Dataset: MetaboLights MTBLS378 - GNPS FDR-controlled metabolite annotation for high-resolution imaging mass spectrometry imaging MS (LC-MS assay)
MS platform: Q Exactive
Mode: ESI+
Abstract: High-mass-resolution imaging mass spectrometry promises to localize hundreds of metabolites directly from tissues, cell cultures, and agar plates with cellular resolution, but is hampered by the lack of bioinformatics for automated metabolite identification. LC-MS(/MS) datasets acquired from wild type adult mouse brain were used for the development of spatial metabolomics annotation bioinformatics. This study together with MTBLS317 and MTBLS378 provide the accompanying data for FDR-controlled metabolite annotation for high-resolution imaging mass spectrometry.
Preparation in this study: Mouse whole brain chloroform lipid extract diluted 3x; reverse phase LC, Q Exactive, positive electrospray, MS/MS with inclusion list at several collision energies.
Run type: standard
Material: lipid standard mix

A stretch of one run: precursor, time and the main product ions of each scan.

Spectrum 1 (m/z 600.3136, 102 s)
strong (>30%): 71.066 184.074
medium (5-30%): 80.104 155.173 242.767 358.992 399.246 440.035 579.645

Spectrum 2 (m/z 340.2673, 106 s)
strong (>30%): 340.268
medium (5-30%): 184.073
weak (<5%): 74.098 243.093 248.165 283.307 305.352

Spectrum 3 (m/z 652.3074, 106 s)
strong (>30%): 71.092 652.316
medium (5-30%): 184.074
weak (<5%): 78.995 93.981 103.002

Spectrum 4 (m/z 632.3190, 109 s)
strong (>30%): 632.317
weak (<5%): 168.898 184.074 237.115 274.000 347.129 435.758

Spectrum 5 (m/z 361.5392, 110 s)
strong (>30%): 184.073
medium (5-30%): 104.108
weak (<5%): 122.160 128.014 164.050 193.883 271.280

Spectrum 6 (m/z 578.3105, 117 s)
strong (>30%): 578.307
medium (5-30%): 184.074
weak (<5%): 233.237 251.016 518.922

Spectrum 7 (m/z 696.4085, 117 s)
strong (>30%): 696.408
medium (5-30%): 184.074 360.065 444.241
weak (<5%): 224.887

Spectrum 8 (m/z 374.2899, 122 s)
strong (>30%): 70.982 184.073
medium (5-30%): 127.899 185.077 293.212 340.748 374.290
weak (<5%): 58.949

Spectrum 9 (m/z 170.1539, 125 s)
strong (>30%): 170.154
medium (5-30%): 125.107 130.054 151.197

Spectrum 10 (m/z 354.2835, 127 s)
strong (>30%): 184.074 354.284
medium (5-30%): 76.934 260.141 336.307
weak (<5%): 123.894

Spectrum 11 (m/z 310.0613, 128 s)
strong (>30%): 265.004
medium (5-30%): 283.050 291.685
weak (<5%): 130.863 153.815 155.193 184.074

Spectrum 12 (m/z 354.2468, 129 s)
strong (>30%): 184.074 354.247
medium (5-30%): 291.196 297.272 299.690 313.249
weak (<5%): 98.935

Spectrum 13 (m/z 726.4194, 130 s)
strong (>30%): 726.421
medium (5-30%): 184.073 708.407
weak (<5%): 216.973 438.844 521.800 556.278 659.357 723.492

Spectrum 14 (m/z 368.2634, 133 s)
strong (>30%): 368.263
medium (5-30%): 70.992 184.073 344.936
weak (<5%): 58.070 110.000 145.920 270.279

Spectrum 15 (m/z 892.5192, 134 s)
strong (>30%): 892.519
medium (5-30%): 874.500
weak (<5%): 92.129 184.074 233.139 245.824 477.240 723.426

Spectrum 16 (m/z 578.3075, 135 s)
strong (>30%): 578.306
medium (5-30%): 184.074
weak (<5%): 199.763 224.188 242.839 264.890 443.731 509.955

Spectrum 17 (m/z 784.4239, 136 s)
strong (>30%): 784.427
medium (5-30%): 184.074 766.419
weak (<5%): 168.956 194.940 264.729 319.797 730.376

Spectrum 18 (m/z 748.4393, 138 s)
strong (>30%): 748.432
medium (5-30%): 730.427
weak (<5%): 96.125 123.962 184.074 724.027

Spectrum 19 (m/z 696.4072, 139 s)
strong (>30%): 71.939 696.408
medium (5-30%): 71.935 184.075 243.045 256.284

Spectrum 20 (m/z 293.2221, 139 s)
strong (>30%): 293.222
medium (5-30%): 275.202
weak (<5%): 139.178 223.904

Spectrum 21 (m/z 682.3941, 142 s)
strong (>30%): 71.025 71.029 682.392
medium (5-30%): 79.878 125.887 184.074 608.635

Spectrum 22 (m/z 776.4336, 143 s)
strong (>30%): 71.099 71.103 759.431
medium (5-30%): 56.921 184.074 639.406

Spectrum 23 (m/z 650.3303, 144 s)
strong (>30%): 650.327
medium (5-30%): 184.074
weak (<5%): 70.047 72.987 164.175 178.962 253.015 455.754 500.789 514.472 525.222

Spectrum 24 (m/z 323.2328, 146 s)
strong (>30%): 323.233
medium (5-30%): 70.989
weak (<5%): 112.994 184.074 307.708

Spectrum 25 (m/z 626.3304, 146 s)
strong (>30%): 71.072 626.327
medium (5-30%): 71.069 184.074 299.700
weak (<5%): 128.086

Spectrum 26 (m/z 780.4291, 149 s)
strong (>30%): 780.435
medium (5-30%): 184.074 762.427
weak (<5%): 149.927 300.934 744.423

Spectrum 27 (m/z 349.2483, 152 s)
strong (>30%): 70.991 349.249
medium (5-30%): 70.987
weak (<5%): 157.123 184.074 201.861 226.893 327.928

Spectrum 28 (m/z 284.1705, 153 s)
strong (>30%): 92.036 99.045 239.150 249.134 267.145

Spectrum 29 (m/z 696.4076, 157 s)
strong (>30%): 696.414
medium (5-30%): 132.039 141.173 184.074 316.161 346.724

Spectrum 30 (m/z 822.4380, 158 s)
strong (>30%): 71.036 822.436
medium (5-30%): 71.040 184.074 346.076 413.905 475.070 723.399 804.433
weak (<5%): 130.904 225.907

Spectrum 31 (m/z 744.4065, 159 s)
strong (>30%): 744.401
medium (5-30%): 184.074 663.176
weak (<5%): 247.735 326.986 407.449 485.568 494.334 723.760

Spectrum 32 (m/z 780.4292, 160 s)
strong (>30%): 780.437
medium (5-30%): 184.074
weak (<5%): 364.034 723.649 762.420

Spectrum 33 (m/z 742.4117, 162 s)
strong (>30%): 742.407
medium (5-30%): 71.080 71.085 184.074
weak (<5%): 92.002 364.236 418.906 455.707 618.158 723.438

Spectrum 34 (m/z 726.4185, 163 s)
strong (>30%): 726.417
medium (5-30%): 184.073
weak (<5%): 55.914 67.915 170.940 356.291 404.071 708.411

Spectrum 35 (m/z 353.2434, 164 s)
strong (>30%): 353.244
medium (5-30%): 184.074
weak (<5%): 85.911 171.922 351.434

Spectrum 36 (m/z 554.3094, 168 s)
strong (>30%): 554.309
medium (5-30%): 70.993 70.997 184.075
weak (<5%): 85.058 113.940 392.291

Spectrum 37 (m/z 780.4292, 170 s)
strong (>30%): 780.438
medium (5-30%): 184.075
weak (<5%): 57.962 191.112 289.811 334.702 762.427

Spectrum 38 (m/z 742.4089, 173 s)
strong (>30%): 742.407
medium (5-30%): 184.075
weak (<5%): 54.949 139.853 239.164 275.845 298.992 418.240 650.131

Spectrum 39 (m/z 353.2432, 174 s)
strong (>30%): 353.243
medium (5-30%): 56.477 73.425 150.314 184.074 189.338
weak (<5%): 61.595 77.241

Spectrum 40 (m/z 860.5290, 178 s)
strong (>30%): 860.530
medium (5-30%): 71.886 723.636 723.753 842.512
weak (<5%): 116.142 164.215 209.035 293.887 711.523

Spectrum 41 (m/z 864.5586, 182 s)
strong (>30%): 864.561
medium (5-30%): 723.624 846.542
weak (<5%): 68.913 203.129 219.980 365.899 647.485

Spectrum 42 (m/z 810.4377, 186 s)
strong (>30%): 810.441
medium (5-30%): 70.967 70.971 184.074
weak (<5%): 98.124 131.106 188.862 214.065 291.871 301.260 378.888 379.801 556.491 723.667 792.432 796.061

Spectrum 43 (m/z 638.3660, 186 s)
strong (>30%): 70.979
medium (5-30%): 184.074 357.396 471.729

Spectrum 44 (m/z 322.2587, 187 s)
strong (>30%): 70.985
medium (5-30%): 52.449 52.625 72.140 94.773 96.712 100.386

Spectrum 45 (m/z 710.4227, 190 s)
strong (>30%): 710.421
medium (5-30%): 71.085 184.074
weak (<5%): 58.989 71.082 104.108 149.993 369.842 692.417

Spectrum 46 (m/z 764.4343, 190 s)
strong (>30%): 764.435
medium (5-30%): 184.073 746.431
weak (<5%): 143.157 202.918 205.839 423.797 648.706 723.565

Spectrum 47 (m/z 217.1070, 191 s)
strong (>30%): 155.070 173.081 217.107
medium (5-30%): 89.060 111.044 129.055 199.097
weak (<5%): 101.060

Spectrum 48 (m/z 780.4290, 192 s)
strong (>30%): 780.434
medium (5-30%): 71.043 184.074
weak (<5%): 478.330 552.389 723.427 762.417

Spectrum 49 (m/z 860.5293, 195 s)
strong (>30%): 860.531
medium (5-30%): 71.078 71.082 723.528 842.510
weak (<5%): 70.905 101.062 102.996 120.957 165.056 167.827 360.252 526.005

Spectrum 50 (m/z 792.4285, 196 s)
strong (>30%): 792.430
medium (5-30%): 184.073
weak (<5%): 59.031 101.087 104.108 296.820 332.764 333.948 382.956 428.891 465.131 658.075 774.419

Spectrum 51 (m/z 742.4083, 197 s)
strong (>30%): 742.405
medium (5-30%): 71.039 71.043 184.074
weak (<5%): 62.060 99.980 233.230 495.254 609.106 723.993

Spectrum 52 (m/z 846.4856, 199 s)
strong (>30%): 70.984 846.487
medium (5-30%): 70.980 723.541 723.714
weak (<5%): 232.897 589.114

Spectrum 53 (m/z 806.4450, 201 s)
strong (>30%): 71.053 806.444
medium (5-30%): 71.049 184.074 723.383
weak (<5%): 168.191 229.003

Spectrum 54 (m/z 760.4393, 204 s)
strong (>30%): 71.063 743.433
medium (5-30%): 184.074 234.882 253.187 287.723 640.820 723.374

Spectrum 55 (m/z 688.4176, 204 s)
strong (>30%): 688.420
medium (5-30%): 71.043 71.047 184.074
weak (<5%): 60.960 73.883 133.148 142.009 166.069 226.124 300.119 459.687 503.448 670.398

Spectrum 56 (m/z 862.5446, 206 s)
strong (>30%): 71.009 862.543
medium (5-30%): 844.518
weak (<5%): 71.006 101.053 184.073 334.707 336.234 344.202 576.775 723.371 760.971 770.461 781.275

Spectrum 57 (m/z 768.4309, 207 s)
strong (>30%): 768.435
medium (5-30%): 184.074
weak (<5%): 91.888 118.858 479.890 673.658 723.734 750.413

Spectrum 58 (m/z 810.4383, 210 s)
strong (>30%): 810.444
medium (5-30%): 184.074
weak (<5%): 72.000 96.094 104.108 280.691 497.257 515.094 576.939

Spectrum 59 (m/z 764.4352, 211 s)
strong (>30%): 764.434
medium (5-30%): 184.074 746.427
weak (<5%): 70.948 109.126 186.078 336.336 502.862 723.828

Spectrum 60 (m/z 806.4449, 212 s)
strong (>30%): 806.445
medium (5-30%): 184.074 723.824
weak (<5%): 232.815

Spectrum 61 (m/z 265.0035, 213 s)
strong (>30%): 256.003 265.004
medium (5-30%): 241.987
weak (<5%): 222.066 223.977 237.992 240.730 245.903

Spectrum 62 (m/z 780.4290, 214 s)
strong (>30%): 780.437
medium (5-30%): 71.019 71.023 184.074
weak (<5%): 104.108 130.063 259.022 762.428

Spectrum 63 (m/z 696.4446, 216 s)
strong (>30%): 696.444
medium (5-30%): 70.992 70.997 184.073
weak (<5%): 101.118 133.083 237.747 281.132 409.774 479.673 514.482 519.615
